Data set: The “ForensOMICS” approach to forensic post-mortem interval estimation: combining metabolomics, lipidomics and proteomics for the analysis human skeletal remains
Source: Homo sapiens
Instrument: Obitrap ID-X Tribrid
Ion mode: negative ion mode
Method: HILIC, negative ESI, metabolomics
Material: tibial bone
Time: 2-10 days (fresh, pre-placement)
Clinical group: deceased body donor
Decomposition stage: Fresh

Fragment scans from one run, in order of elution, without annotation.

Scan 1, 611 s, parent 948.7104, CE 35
107.139=512
112.917=527
144.816=568
154.809=589
205.098=681
211.126=688
229.161=667
318.988=780
542.648=750
678.750=786
730.578=770
914.314=1000

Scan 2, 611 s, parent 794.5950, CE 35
100.933=1000
114.946=139
115.920=484
129.130=138
154.993=143
158.975=778
180.229=173
194.809=186
206.903=205
208.030=167
219.874=179
285.112=203
377.975=192
600.583=211

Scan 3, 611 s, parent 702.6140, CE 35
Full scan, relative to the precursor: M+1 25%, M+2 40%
120.833=474
204.812=448
250.780=472
301.275=371
499.283=402
702.612=1000

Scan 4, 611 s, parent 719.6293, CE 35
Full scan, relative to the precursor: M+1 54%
84.009=164
279.848=125
344.664=128
420.452=119
500.839=143
627.523=539
634.615=290
655.553=163
673.566=1000

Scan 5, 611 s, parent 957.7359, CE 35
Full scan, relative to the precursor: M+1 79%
238.122=190
245.967=207
282.872=200
779.535=409
911.644=1000
944.282=207

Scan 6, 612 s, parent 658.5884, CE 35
109.916=24
113.105=22
118.094=25
250.234=32
281.196=29
375.238=189
424.377=25
462.285=156
480.296=1000
480.336=47
495.187=24
582.779=27
612.392=569

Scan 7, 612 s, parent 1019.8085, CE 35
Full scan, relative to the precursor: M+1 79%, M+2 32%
108.919=565
160.086=668
179.962=772
234.775=872
258.892=784
490.325=929
608.198=994
695.423=1000
701.601=851
745.395=961
818.747=947

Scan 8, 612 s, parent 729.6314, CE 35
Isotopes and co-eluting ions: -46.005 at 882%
104.938=913
159.867=684
276.136=741
281.696=771
341.747=719
445.159=806
506.188=843
515.701=821
526.430=1000
565.017=810
652.373=856
674.816=875

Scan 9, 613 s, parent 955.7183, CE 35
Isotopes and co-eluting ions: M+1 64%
211.026=49
226.988=47
261.073=45
268.733=45
299.319=51
359.319=49
475.324=52
539.606=46
776.549=65
777.543=427
802.576=78
819.582=220
827.696=91
909.646=1000

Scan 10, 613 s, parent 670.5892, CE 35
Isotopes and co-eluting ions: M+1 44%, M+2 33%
104.991=83
105.050=127
105.054=96
142.817=76
186.882=84
195.103=97
235.033=84
250.755=77
409.017=80
501.252=89
618.450=85
670.589=1000

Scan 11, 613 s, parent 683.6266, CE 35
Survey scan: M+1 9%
90.082=29
104.964=30
241.215=33
267.879=30
475.271=44
505.318=1000
637.415=393
637.621=257
651.241=34

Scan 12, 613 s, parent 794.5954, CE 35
100.933=729
104.939=92
115.920=606
158.975=1000
206.930=119
318.767=135
405.365=158
573.326=128
583.542=148
651.975=152

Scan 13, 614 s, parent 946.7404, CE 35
104.868=371
111.046=455
169.084=681
194.856=751
208.100=653
359.278=1000
370.254=822
395.023=686
449.791=778
516.987=926
575.945=700
646.540=697
654.683=796

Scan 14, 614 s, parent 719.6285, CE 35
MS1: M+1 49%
84.009=191
90.942=184
113.917=169
132.058=213
279.695=157
297.804=164
306.746=177
353.001=157
409.017=182
472.865=182
627.523=562
673.566=1000

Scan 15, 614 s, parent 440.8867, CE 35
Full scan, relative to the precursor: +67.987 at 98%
75.945=52
75.979=57
93.050=66
121.888=52
138.953=53
146.960=358
174.955=880
175.898=53
181.150=57
202.949=61
244.935=52
268.794=51
304.913=1000
311.060=58

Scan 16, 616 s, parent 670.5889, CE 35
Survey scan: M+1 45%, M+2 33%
159.800=224
194.997=297
230.831=234
277.164=252
290.251=269
357.379=239
378.371=269
388.435=264
485.927=327
624.802=263
670.589=1000

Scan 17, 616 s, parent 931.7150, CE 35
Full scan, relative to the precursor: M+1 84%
120.863=104
167.186=140
275.801=180
454.901=167
556.651=183
566.578=264
632.483=180
660.715=188
753.481=194
777.551=261
795.559=1000
829.305=201
867.600=271

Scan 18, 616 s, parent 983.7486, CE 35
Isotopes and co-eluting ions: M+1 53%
104.946=550
112.103=573
188.784=780
193.957=819
266.242=919
269.782=999
378.702=1000
404.962=982
681.577=957

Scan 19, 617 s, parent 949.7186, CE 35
115.091=468
200.766=675
208.755=694
218.029=708
219.268=710
290.271=819
355.751=825
435.157=879
446.365=806
476.288=1000

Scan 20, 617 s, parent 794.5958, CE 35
99.968=322
100.933=1000
115.920=523
121.886=394
146.973=576
158.975=910
220.246=593
307.826=633
331.320=673
338.160=653

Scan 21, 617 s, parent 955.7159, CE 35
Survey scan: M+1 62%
101.075=30
111.100=32
123.862=37
148.944=33
152.872=32
280.862=44
367.130=45
376.864=48
379.098=41
544.992=42
776.544=51
777.541=351
819.580=221
909.646=1000

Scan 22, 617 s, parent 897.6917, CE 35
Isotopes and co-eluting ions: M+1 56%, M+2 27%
113.968=709
121.844=528
141.926=700
173.921=634
461.942=1000
675.654=939

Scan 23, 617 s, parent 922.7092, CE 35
113.078=388
126.160=439
181.831=470
331.238=697
463.725=586
643.375=583
745.609=1000
866.301=612

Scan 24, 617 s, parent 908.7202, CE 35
104.920=629
109.860=569
127.996=520
148.160=631
149.915=669
150.029=624
198.917=769
203.910=763
235.981=831
246.979=693
356.998=943
362.174=812
585.754=1000
881.564=885

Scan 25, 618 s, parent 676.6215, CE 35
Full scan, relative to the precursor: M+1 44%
84.569=67
85.720=65
86.226=64
102.846=85
103.922=80
104.832=97
108.196=76
109.024=104
132.522=72
173.405=1000
218.433=75
261.196=86
302.408=94

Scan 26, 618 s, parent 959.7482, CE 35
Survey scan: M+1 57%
104.936=581
106.017=513
168.981=776
178.125=674
264.703=998
430.923=948
433.991=915
574.110=1000

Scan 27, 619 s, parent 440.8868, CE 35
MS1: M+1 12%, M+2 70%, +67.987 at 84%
124.912=68
146.960=405
163.188=65
174.955=1000
186.782=53
240.276=66
269.062=55
304.912=865

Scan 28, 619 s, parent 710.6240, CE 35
96.110=802
112.986=844
136.900=855
147.008=729
165.162=898
177.159=667
196.989=741
631.824=1000
664.626=887

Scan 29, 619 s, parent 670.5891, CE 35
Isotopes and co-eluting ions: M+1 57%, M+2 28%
128.986=1000
223.005=933
310.736=884
363.395=968
483.330=929

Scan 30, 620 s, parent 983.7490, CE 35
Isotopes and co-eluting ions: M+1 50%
103.000=489
183.224=710
309.743=755
320.170=794
363.197=953
429.987=988
725.338=1000

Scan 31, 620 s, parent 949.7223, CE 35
114.872=537
130.134=556
143.863=611
158.960=697
253.230=904
338.852=955
457.724=916
524.701=787
617.465=1000
720.586=918

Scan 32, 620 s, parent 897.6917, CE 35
98.073=398
99.045=392
122.882=521
851.574=1000

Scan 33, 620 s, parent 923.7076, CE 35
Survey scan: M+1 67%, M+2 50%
104.954=482
107.093=423
133.927=460
140.178=600
146.915=492
318.159=761
356.226=794
529.253=740
619.483=648
662.444=712
877.702=1000

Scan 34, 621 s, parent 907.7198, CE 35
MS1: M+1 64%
108.868=553
155.883=738
204.038=728
256.788=962
594.559=923
617.433=1000

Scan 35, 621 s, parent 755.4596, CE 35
92.071=32
94.112=33
111.865=40
188.975=56
228.133=57
230.113=63
265.777=53
502.514=56
505.321=76
531.382=67
572.352=73
577.358=1000
619.405=526
709.455=775

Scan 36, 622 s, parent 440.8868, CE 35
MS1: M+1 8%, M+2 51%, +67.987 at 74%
81.091=38
142.902=51
146.960=276
174.955=1000
304.912=706
334.967=51
372.176=47

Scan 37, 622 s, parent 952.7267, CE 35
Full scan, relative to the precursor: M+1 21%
100.023=579
131.957=790
135.994=878
150.975=677
195.171=784
202.229=800
236.927=803
244.008=890
326.136=1000
808.890=902

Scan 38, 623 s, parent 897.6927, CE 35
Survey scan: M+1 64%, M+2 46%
102.088=295
115.975=279
130.170=364
136.000=319
521.177=517
572.486=570
612.166=505
706.690=493
737.527=443
742.188=602
839.418=576
851.573=1000

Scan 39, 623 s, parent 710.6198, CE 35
87.943=1000
115.133=775
129.961=806
133.881=837
149.187=781
327.328=876
351.213=791
520.512=821

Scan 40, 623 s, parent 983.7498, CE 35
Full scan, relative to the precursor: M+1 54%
105.984=560
115.021=839
135.156=900
158.828=804
159.992=753
223.259=813
273.199=1000
318.016=942
562.773=959

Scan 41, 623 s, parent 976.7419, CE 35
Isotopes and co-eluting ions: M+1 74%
103.883=475
111.980=576
128.081=592
132.918=626
154.116=677
182.219=729
236.840=906
248.272=767
268.756=821
274.056=995
611.929=833
855.893=978
939.996=1000

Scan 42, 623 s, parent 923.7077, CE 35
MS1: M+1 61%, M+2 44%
121.884=333
178.977=373
196.039=431
232.986=419
262.098=448
332.317=471
456.522=551
500.824=451
551.880=485
573.553=491
605.902=470
744.607=945
745.606=1000
877.700=868

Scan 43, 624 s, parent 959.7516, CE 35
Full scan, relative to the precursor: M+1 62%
109.144=123
129.861=124
153.826=171
280.328=233
281.247=1000
293.211=216
337.910=211
396.847=205
415.319=240
432.321=178
944.220=192

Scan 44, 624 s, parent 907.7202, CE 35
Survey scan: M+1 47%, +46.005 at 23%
94.888=464
98.872=496
108.898=595
109.122=522
116.856=535
125.149=601
134.929=658
380.089=968
402.695=794
565.772=797
611.091=1000
858.477=942

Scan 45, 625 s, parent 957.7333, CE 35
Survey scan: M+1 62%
97.058=111
104.029=92
141.173=127
196.807=176
304.009=188
635.047=185
778.542=236
779.543=344
801.893=225
817.038=195
821.586=431
902.028=197
911.648=1000
912.813=190

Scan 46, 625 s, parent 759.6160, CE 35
94.131=205
112.113=248
112.985=725
138.941=326
140.034=255
157.117=334
169.111=265
172.918=286
230.270=351
317.331=416
507.271=360
619.839=392
627.518=1000
759.614=461

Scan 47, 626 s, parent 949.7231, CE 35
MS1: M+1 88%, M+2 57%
105.050=571
148.914=562
186.818=651
263.799=662
310.803=754
476.266=1000

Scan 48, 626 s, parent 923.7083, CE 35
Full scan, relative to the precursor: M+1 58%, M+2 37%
217.968=455
235.020=426
250.031=396
293.729=402
327.148=439
355.201=477
513.807=584
615.745=507
641.440=550
714.595=592
743.607=676
744.610=693
745.607=1000
877.699=754

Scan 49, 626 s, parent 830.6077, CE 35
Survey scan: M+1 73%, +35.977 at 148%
89.124=91
102.068=96
108.989=114
109.092=96
112.985=1000
120.078=114
124.076=134
313.036=159

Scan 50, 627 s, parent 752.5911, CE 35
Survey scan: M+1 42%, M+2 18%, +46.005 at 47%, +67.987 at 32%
99.121=162
102.956=1000
112.889=140
112.985=147
114.993=140
120.886=176
193.201=196
274.994=227
287.814=211
368.455=231
419.501=244
499.810=222
645.859=244
706.498=402

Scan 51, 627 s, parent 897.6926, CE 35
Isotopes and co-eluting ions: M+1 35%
95.946=136
104.906=145
105.031=200
122.139=179
125.002=196
153.813=260
153.950=260
171.984=223
187.045=285
284.851=287
699.371=390
851.575=1000

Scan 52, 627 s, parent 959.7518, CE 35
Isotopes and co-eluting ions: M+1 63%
129.021=167
274.838=194
281.247=1000
293.211=542
305.074=215
416.825=234

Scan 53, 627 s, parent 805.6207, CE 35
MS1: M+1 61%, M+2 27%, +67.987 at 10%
100.933=1000
115.920=536
130.983=68
138.916=35
158.975=980
176.897=40
225.028=41
401.150=56
628.522=347
629.520=354
630.522=811
672.208=56
719.625=55
762.617=597

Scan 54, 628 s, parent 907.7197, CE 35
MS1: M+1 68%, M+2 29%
93.083=418
112.095=437
114.053=541
114.964=429
165.129=614
225.893=678
233.900=681
254.758=618
363.697=771
449.054=890
509.301=713
736.424=811
820.601=838
862.628=1000

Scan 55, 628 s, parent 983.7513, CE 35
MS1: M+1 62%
122.117=627
158.197=659
169.949=769
204.764=869
242.257=670
252.003=783
255.937=692
284.166=716
333.943=743
361.207=726
636.657=851
729.436=827
749.949=1000
753.929=813

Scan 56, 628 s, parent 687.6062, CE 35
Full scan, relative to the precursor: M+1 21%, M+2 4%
387.715=190
397.131=206
508.322=287
509.328=492
660.007=262
687.605=1000

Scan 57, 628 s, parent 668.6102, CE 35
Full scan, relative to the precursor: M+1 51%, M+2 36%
147.293=175
147.302=244
147.311=564
147.320=260
147.331=193
147.339=161
162.658=124
173.407=1000
258.641=130
268.049=134
370.517=134
415.284=138

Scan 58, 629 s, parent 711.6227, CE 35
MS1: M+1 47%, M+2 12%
105.003=919
172.995=808
324.073=859
389.027=1000
394.964=816
455.810=796
570.756=946

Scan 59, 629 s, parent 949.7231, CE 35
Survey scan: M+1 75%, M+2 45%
113.086=738
115.940=760
125.001=708
204.968=930
210.142=937
466.809=962
592.662=1000

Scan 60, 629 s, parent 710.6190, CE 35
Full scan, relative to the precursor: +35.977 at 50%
87.897=882
103.994=1000
257.263=973
465.673=962

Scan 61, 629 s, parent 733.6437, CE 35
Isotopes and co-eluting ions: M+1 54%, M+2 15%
84.008=265
354.369=105
369.896=108
391.282=133
392.386=152
437.961=109
462.278=123
523.803=113
597.380=125
627.518=1000
648.628=595
658.358=142
687.431=234
687.576=770

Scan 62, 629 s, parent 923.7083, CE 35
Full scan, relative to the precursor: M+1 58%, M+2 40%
104.902=260
105.031=249
160.191=377
192.156=359
239.040=439
250.164=422
260.714=374
280.721=439
286.973=523
350.775=439
561.197=428
743.608=759
745.604=1000
877.702=647

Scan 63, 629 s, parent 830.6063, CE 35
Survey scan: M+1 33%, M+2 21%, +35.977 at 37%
104.856=54
107.073=68
112.906=68
112.985=1000
113.082=61
141.145=72
142.944=81
167.214=80
180.972=154
196.775=96
492.030=99

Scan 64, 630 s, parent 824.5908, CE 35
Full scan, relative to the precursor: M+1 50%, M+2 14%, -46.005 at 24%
95.014=35
108.968=49
118.965=71
123.876=65
125.924=52
127.959=59
146.960=649
153.171=58
174.955=1000
193.779=70
287.360=74
494.919=74
573.729=75
778.537=555

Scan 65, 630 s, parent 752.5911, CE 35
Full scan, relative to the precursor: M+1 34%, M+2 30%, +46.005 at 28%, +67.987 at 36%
102.126=134
102.956=1000
104.858=137
131.152=195
135.093=182
174.216=219
176.110=209
186.089=261
207.074=243
532.609=304
706.499=564

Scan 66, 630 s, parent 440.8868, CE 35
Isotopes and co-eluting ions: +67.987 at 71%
86.984=52
104.999=44
113.054=49
146.960=273
174.955=1000
216.857=45
302.081=45
304.913=878

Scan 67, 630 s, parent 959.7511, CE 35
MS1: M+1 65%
104.890=261
177.865=213
192.110=273
195.237=234
199.949=268
262.980=321
281.247=1000
293.211=392
805.575=292
913.644=285
945.034=292

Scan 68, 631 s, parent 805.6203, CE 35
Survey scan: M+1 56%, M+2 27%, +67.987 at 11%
100.933=628
115.920=420
130.983=95
158.975=996
178.819=55
199.827=55
334.976=60
448.893=54
559.426=82
628.521=416
629.522=553
630.522=973
669.520=60
762.618=1000

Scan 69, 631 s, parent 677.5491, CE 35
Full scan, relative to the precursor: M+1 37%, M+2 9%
129.053=15
146.147=15
169.045=19
198.044=17
267.268=21
352.108=18
365.247=26
389.247=35
416.865=22
458.213=18
677.549=1000

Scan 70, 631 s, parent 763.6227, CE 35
112.985=50
609.508=37
627.518=1000
699.557=25
701.536=82
717.567=419

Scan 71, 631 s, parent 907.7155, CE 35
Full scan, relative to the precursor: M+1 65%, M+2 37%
171.199=401
205.926=434
205.995=401
231.215=464
293.012=487
305.202=441
328.729=471
353.965=621
387.464=500
501.857=501
542.304=504
691.485=488
699.977=448
862.625=1000

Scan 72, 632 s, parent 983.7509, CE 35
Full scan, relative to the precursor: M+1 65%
108.002=563
136.906=744
137.831=733
182.980=797
226.079=844
230.892=967
256.788=894
281.247=901
339.906=863
504.893=930
588.096=857
878.313=882
924.689=1000

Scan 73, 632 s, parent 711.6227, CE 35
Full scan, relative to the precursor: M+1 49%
104.967=925
112.986=983
122.955=875
145.908=947
189.771=794
260.028=930
260.260=844
278.065=893
341.656=998
358.232=897
523.439=1000

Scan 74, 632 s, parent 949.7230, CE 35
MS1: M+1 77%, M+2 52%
101.977=467
128.830=653
209.255=820
310.021=927
490.564=996
492.741=840
583.840=906
769.029=1000

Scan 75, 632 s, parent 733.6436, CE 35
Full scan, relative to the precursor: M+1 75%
84.008=128
111.869=99
180.973=109
215.073=115
282.097=132
307.167=127
314.719=137
495.453=128
517.069=155
563.340=138
573.849=155
627.518=1000
686.552=137
687.576=855

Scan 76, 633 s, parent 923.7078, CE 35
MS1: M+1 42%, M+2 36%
136.161=392
261.030=461
301.339=490
358.283=439
365.160=499
443.685=437
497.448=447
550.422=521
616.039=569
704.343=567
745.603=1000
753.141=495
782.772=485
877.700=723

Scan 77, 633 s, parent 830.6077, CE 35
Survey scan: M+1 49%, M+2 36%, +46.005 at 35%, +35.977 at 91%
95.084=322
100.899=279
112.985=1000
136.052=462
136.947=365
151.951=435
156.189=482
251.291=552
283.792=682
335.193=663
366.981=560
428.291=520
701.373=557

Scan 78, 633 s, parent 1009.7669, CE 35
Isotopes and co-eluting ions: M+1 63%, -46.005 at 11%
99.946=409
108.009=493
113.148=525
303.253=767
317.920=908
414.092=791
674.432=1000

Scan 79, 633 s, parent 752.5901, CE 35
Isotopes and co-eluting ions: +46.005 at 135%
88.959=311
89.942=307
102.956=1000
112.985=481
115.872=383
124.968=467
149.013=639
149.166=592
149.856=508
179.109=522
291.342=582
314.978=625
452.441=682
628.878=628

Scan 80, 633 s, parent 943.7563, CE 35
104.920=514
104.924=771
106.859=501
124.931=638
145.034=696
424.094=1000
461.516=889
471.232=988
546.099=929

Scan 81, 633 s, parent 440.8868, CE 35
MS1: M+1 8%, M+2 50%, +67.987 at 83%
91.903=44
100.879=45
114.863=53
135.083=43
141.960=38
146.960=282
173.205=40
174.955=1000
184.850=43
266.320=44
304.913=599
395.134=53

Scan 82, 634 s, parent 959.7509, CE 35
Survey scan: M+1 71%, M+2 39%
148.842=555
173.954=695
316.964=685
351.677=845
551.274=675
697.626=763
823.594=1000

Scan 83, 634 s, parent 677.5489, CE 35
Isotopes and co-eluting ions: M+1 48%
85.023=14
85.104=12
212.750=11
235.262=11
304.276=12
358.764=12
365.246=35
367.155=11
389.246=44
402.958=12
511.956=12
520.867=12
631.145=12
677.549=1000

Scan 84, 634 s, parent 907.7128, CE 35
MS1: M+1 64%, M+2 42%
101.882=468
106.008=480
160.958=630
181.168=700
239.977=682
285.221=802
341.926=911
380.186=1000
472.134=888

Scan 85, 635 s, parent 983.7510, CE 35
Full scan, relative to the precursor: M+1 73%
135.164=653
172.852=622
185.869=660
240.004=884
282.067=854
327.743=797
514.239=987
739.392=963
747.358=938
939.628=1000

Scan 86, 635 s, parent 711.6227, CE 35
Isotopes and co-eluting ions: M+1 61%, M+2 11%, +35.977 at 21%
92.714=81
99.073=78
110.383=99
119.338=88
148.660=80
173.399=248
173.409=1000
188.613=81
240.671=79
414.230=89
515.953=101

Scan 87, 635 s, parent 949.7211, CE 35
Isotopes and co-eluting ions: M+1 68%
104.908=568
112.851=432
123.957=559
130.872=597
130.933=497
131.021=595
162.195=590
169.975=666
284.089=720
458.423=1000
472.453=859
514.674=810
739.761=772
786.284=769

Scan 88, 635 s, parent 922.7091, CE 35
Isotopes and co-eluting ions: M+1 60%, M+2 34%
192.924=287
193.879=291
336.139=299
355.873=328
390.240=315
394.147=345
443.404=335
478.572=310
586.391=320
588.233=343
611.526=385
744.605=602
745.609=1000
915.960=378

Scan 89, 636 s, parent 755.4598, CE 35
93.940=39
104.905=64
117.040=59
127.892=51
146.909=56
159.797=57
211.959=61
224.237=70
237.967=74
453.010=93
506.157=82
577.358=984
619.403=347
709.455=1000

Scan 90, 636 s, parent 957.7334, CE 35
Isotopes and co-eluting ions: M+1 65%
96.982=107
102.973=95
103.906=101
128.983=135
142.918=129
145.007=148
146.855=130
148.098=138
194.981=147
226.070=155
779.541=473
821.587=192
911.647=1000

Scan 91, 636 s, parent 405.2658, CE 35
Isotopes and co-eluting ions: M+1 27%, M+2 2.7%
65.204=55
100.391=58
147.283=80
147.300=66
147.309=222
147.319=147
147.327=110
147.337=81
173.407=427
181.734=54
256.697=53
314.258=178
331.266=91
332.268=1000
